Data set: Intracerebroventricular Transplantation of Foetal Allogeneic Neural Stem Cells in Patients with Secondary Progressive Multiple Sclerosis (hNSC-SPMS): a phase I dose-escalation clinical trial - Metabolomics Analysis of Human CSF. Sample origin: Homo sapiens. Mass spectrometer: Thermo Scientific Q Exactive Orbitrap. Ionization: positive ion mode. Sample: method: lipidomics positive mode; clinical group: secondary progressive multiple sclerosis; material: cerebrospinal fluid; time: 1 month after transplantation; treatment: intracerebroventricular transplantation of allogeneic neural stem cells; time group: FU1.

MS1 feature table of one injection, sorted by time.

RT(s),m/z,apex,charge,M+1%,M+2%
216,311.3140,1.7e4,-,-,-
216,202.0676,1.7e4,-,-,-
216,423.1781,1.5e4,-,-,-
218,300.9465,7.9e4,-,-,-
218,782.7236,5.0e4,1,50,-
218,490.2287,3.7e4,-,-,-
218,964.7391,3.1e4,-,-,-
218,316.9205,2.8e4,-,-,-
218,820.7398,2.4e4,-,-,-
218,570.4580,2.0e4,-,-,-
218,185.1287,1.6e4,-,-,-
219,769.6742,1.3e5,1,56,28
219,796.7388,1.0e5,1,50,-
219,822.7542,3.9e4,-,-,-
219,382.9497,2.2e4,-,-,-
219,156.0423,1.8e4,-,-,-
219,342.1783,1.8e4,-,-,-
220,381.1674,1.6e5,-,-,-
220,810.7546,6.3e4,-,-,-
220,492.4051,2.8e4,-,-,-
220,559.4943,2.4e4,-,-,-
220,399.3469,1.6e4,-,-,-
220,551.5035,1.6e4,-,-,-
222,824.7702,9.2e4,1,60,-
222,902.8162,4.2e4,1,65,-
222,850.7854,3.9e4,-,-,-
222,876.8002,3.6e4,1,79,-
222,457.1993,1.8e4,-,-,-
222,575.1058,1.8e4,-,-,-
222,874.9679,1.3e4,-,-,-
222,559.1321,1.3e4,-,-,-
223,441.2251,1.7e5,-,-,-
223,284.9725,1.7e5,-,-,-
223,489.2253,1.0e5,-,-,-
223,852.8013,3.9e4,-,-,-
223,218.9435,3.5e4,-,-,-
223,838.7864,3.2e4,1,65,-
223,136.9403,2.7e4,-,-,-
223,468.2655,2.1e4,-,-,-
223,286.9706,1.6e4,-,-,-
